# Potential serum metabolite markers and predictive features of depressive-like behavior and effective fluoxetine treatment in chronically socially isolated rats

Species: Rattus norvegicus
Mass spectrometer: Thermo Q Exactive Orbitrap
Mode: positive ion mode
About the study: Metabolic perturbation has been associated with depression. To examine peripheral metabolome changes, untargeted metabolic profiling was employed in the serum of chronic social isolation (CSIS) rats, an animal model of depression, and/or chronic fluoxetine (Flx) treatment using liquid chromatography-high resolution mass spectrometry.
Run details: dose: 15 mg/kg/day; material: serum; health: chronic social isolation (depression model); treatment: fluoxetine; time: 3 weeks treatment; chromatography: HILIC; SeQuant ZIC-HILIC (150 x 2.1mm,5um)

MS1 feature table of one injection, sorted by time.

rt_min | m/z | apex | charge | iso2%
6.53 | 158.154 | 3.3e5 | - | -
6.53 | 210.087 | 2.1e5 | - | -
6.53 | 157.061 | 1.6e5 | - | -
6.53 | 111.055 | 1.0e5 | - | -
6.53 | 304.074 | 5.1e4 | - | -
6.53 | 63.522 | 4.3e4 | - | -
6.53 | 531.308 | 3.1e4 | - | -
6.58 | 436.159 | 9.5e5 | 1 | -
6.58 | 193.041 | 6.0e5 | 1 | 36
6.58 | 242.174 | 5.4e5 | - | -
6.58 | 127.039 | 2.3e5 | - | -
6.58 | 142.122 | 2.1e5 | - | -
6.58 | 181.988 | 1.3e5 | - | -
6.58 | 172.096 | 1.2e5 | - | -
6.58 | 175.086 | 9.0e4 | - | -
6.58 | 97.076 | 9.0e4 | - | -
6.58 | 289.154 | 7.6e4 | - | -
6.58 | 328.320 | 6.9e4 | - | -
6.58 | 172.133 | 6.4e4 | - | -
6.58 | 122.060 | 5.5e4 | - | -
6.58 | 186.149 | 5.4e4 | - | -
6.58 | 154.023 | 5.0e4 | - | -
6.58 | 300.216 | 4.4e4 | - | -
6.58 | 109.076 | 4.3e4 | - | -
6.58 | 87.100 | 3.4e4 | - | -
6.58 | 157.006 | 3.2e4 | - | -
6.58 | 93.045 | 3.0e4 | - | -
6.64 | 205.041 | 1.3e6 | 1 | 30
6.64 | 125.015 | 9.7e5 | 1 | 32
6.64 | 151.031 | 9.0e5 | 1 | 33
6.64 | 223.052 | 7.7e5 | 1 | 31
6.64 | 120.081 | 7.4e5 | - | -
6.64 | 222.068 | 5.4e5 | 1 | 36
6.64 | 142.078 | 4.4e5 | 1 | 11
6.64 | 64.016 | 4.4e5 | - | -
6.64 | 149.046 | 4.0e5 | - | -
6.64 | 115.054 | 3.9e5 | - | -
6.64 | 167.069 | 3.9e5 | - | -
6.64 | 105.042 | 3.3e5 | - | -
6.64 | 141.070 | 2.9e5 | 1 | -
6.64 | 122.027 | 2.9e5 | - | -
6.64 | 163.031 | 2.6e5 | - | -
6.64 | 182.081 | 2.1e5 | - | -
6.64 | 270.088 | 1.9e5 | - | -
6.64 | 116.062 | 1.8e5 | - | -
6.64 | 139.050 | 1.7e5 | - | -
6.64 | 117.070 | 1.7e5 | - | -
6.64 | 179.025 | 1.7e5 | - | -
6.64 | 181.041 | 1.6e5 | - | -
6.64 | 128.062 | 1.5e5 | - | -
6.64 | 312.110 | 1.5e5 | - | -
6.64 | 220.081 | 1.5e5 | - | -
6.64 | 241.076 | 1.4e5 | - | -
6.64 | 140.070 | 1.3e5 | - | -
6.64 | 140.991 | 1.3e5 | - | -
6.64 | 83.051 | 1.3e5 | - | -
6.64 | 351.016 | 1.2e5 | - | -
6.64 | 60.019 | 1.1e5 | - | -
6.64 | 83.080 | 9.7e4 | - | -
6.64 | 152.026 | 9.0e4 | - | -
6.64 | 162.076 | 8.4e4 | - | -
6.64 | 165.028 | 7.4e4 | - | -
6.64 | 246.067 | 6.9e4 | - | -
6.64 | 162.023 | 6.3e4 | - | -
6.64 | 149.015 | 6.2e4 | - | -
6.64 | 182.096 | 6.0e4 | - | -
6.64 | 257.113 | 5.9e4 | - | -
6.64 | 167.118 | 5.6e4 | - | -
6.64 | 251.048 | 5.6e4 | - | -
6.64 | 215.979 | 5.5e4 | - | -
6.64 | 130.065 | 5.3e4 | - | -
6.64 | 188.091 | 4.7e4 | - | -
6.64 | 180.065 | 4.2e4 | - | -
6.64 | 129.104 | 4.2e4 | - | -
6.64 | 100.079 | 4.0e4 | - | -
6.64 | 91.950 | 3.9e4 | - | -
6.64 | 267.133 | 3.2e4 | - | -
6.64 | 131.089 | 3.2e4 | - | -
6.64 | 186.981 | 2.7e4 | - | -
6.64 | 92.110 | 2.7e4 | - | -
6.64 | 296.125 | 2.6e4 | - | -
6.69 | 224.095 | 1.2e6 | 1 | -
6.69 | 84.057 | 1.1e6 | - | -
6.69 | 188.128 | 1.0e6 | 1 | -
6.69 | 166.053 | 9.1e5 | - | -
6.69 | 116.070 | 8.1e5 | 1 | -
6.69 | 213.123 | 5.4e5 | 1 | -
6.69 | 138.995 | 5.3e5 | - | -
6.69 | 200.164 | 4.4e5 | 1 | -
6.69 | 236.083 | 3.1e5 | 1 | 31
6.69 | 456.331 | 3.0e5 | - | -
6.69 | 213.983 | 2.2e5 | - | -
6.69 | 130.123 | 2.2e5 | - | -
6.69 | 312.216 | 2.1e5 | - | -
6.69 | 435.205 | 1.8e5 | - | -
6.69 | 180.022 | 1.8e5 | - | -
6.69 | 126.022 | 1.5e5 | - | -
6.69 | 172.956 | 1.4e5 | - | -
6.69 | 139.988 | 1.2e5 | - | -
6.69 | 199.975 | 7.7e4 | - | -
6.69 | 184.985 | 7.5e4 | - | -
6.69 | 225.123 | 7.3e4 | - | -
6.69 | 232.154 | 6.0e4 | - | -
6.69 | 174.953 | 5.4e4 | - | -
6.69 | 126.034 | 5.0e4 | - | -
6.69 | 137.987 | 4.9e4 | - | -
6.69 | 241.001 | 4.8e4 | - | -
6.69 | 839.623 | 4.7e4 | - | -
6.69 | 85.040 | 4.2e4 | - | -
6.69 | 137.998 | 4.0e4 | - | -
6.69 | 326.377 | 4.0e4 | - | -
6.69 | 228.123 | 3.9e4 | - | -
6.74 | 219.174 | 1.5e6 | - | -
6.74 | 218.113 | 1.2e6 | - | -
6.74 | 216.159 | 7.7e5 | - | -
6.74 | 110.020 | 7.2e5 | - | -
6.74 | 201.087 | 7.1e5 | 1 | -
6.74 | 74.096 | 6.2e5 | - | -
6.74 | 457.184 | 5.6e5 | - | -
6.74 | 159.076 | 5.3e5 | - | -
6.74 | 158.117 | 3.4e5 | - | -
6.74 | 827.589 | 2.9e5 | 1 | -
6.74 | 67.042 | 2.4e5 | - | -
6.74 | 271.092 | 2.2e5 | - | -
6.74 | 170.117 | 1.8e5 | - | -
6.74 | 409.178 | 1.7e5 | - | -
6.74 | 459.180 | 1.6e5 | - | -
6.74 | 321.126 | 1.5e5 | - | -
6.74 | 88.112 | 1.4e5 | - | -
6.74 | 810.561 | 1.3e5 | - | -
6.74 | 114.055 | 8.8e4 | - | -
6.74 | 201.991 | 8.7e4 | - | -
6.74 | 141.113 | 8.2e4 | - | -
6.74 | 113.071 | 8.0e4 | - | -
6.74 | 181.133 | 7.7e4 | - | -
6.74 | 110.522 | 6.3e4 | - | -
6.74 | 101.073 | 3.8e4 | - | -
6.74 | 183.010 | 3.7e4 | - | -
6.74 | 115.075 | 3.5e4 | - | -
6.74 | 214.143 | 3.2e4 | - | -
6.74 | 818.565 | 3.2e4 | - | -
6.80 | 286.201 | 4.7e5 | - | -
6.80 | 274.201 | 3.3e5 | - | -
6.80 | 808.546 | 8.5e4 | - | -
6.80 | 156.102 | 5.6e4 | - | -
6.80 | 182.009 | 4.9e4 | - | -
6.85 | 750.542 | 1.3e6 | 1 | -
6.85 | 780.588 | 8.6e5 | 1 | -
6.85 | 776.557 | 7.6e5 | 1 | -
6.85 | 302.305 | 5.1e5 | - | -
6.85 | 778.572 | 4.6e5 | 1 | -
6.85 | 302.214 | 3.8e5 | - | -
6.85 | 774.541 | 3.3e5 | - | -
6.85 | 804.589 | 2.8e5 | - | -
6.85 | 808.618 | 2.2e5 | 1 | -
6.85 | 806.604 | 2.2e5 | 1 | -
6.85 | 458.177 | 1.7e5 | - | -
6.85 | 803.589 | 1.6e5 | - | -
6.85 | 786.562 | 1.0e5 | - | -
6.85 | 322.091 | 8.5e4 | - | -
6.85 | 210.160 | 7.7e4 | - | -
6.85 | 758.530 | 5.0e4 | - | -
6.91 | 752.557 | 1.5e6 | 1 | -
6.91 | 724.526 | 6.9e5 | 1 | 28
6.91 | 748.526 | 4.6e5 | - | -
6.91 | 262.128 | 3.8e5 | - | -
6.91 | 300.199 | 3.7e5 | - | -
6.91 | 286.152 | 2.5e5 | - | -
6.91 | 160.097 | 1.2e5 | - | -
6.91 | 272.185 | 9.8e4 | - | -
6.91 | 244.117 | 8.0e4 | - | -
6.91 | 824.613 | 7.5e4 | 1 | -
6.91 | 790.535 | 6.9e4 | 1 | -
6.91 | 822.597 | 5.6e4 | - | -
6.91 | 216.123 | 5.0e4 | - | -
6.91 | 806.529 | 3.6e4 | - | -
6.97 | 533.325 | 1.1e6 | 1 | -
6.97 | 876.557 | 1.1e6 | 1 | -
6.97 | 887.562 | 7.9e5 | 1 | 12
6.97 | 298.114 | 3.8e5 | - | -
6.97 | 83.052 | 1.8e5 | - | -
6.97 | 516.298 | 1.8e5 | - | -
6.97 | 890.573 | 1.5e5 | 1 | -
6.97 | 792.552 | 1.5e5 | 1 | -
6.97 | 83.080 | 1.1e5 | - | -
6.97 | 303.231 | 4.3e4 | - | -
7.02 | 740.521 | 1.2e6 | 1 | -
7.02 | 102.066 | 1.2e6 | - | -
7.02 | 599.502 | 5.6e5 | 1 | -
7.02 | 754.571 | 5.1e5 | 1 | 21
7.02 | 766.536 | 4.7e5 | 1 | -
7.02 | 782.603 | 3.6e5 | 1 | 13
7.02 | 764.521 | 3.3e5 | 1 | -
7.02 | 859.531 | 2.4e5 | 1 | -
7.02 | 728.557 | 1.5e5 | - | -
7.02 | 810.634 | 1.3e5 | 1 | -
7.02 | 794.567 | 1.2e5 | 1 | -
7.02 | 623.501 | 3.5e4 | - | -
7.08 | 742.536 | 8.2e5 | 1 | -
7.08 | 885.546 | 7.6e5 | 1 | -
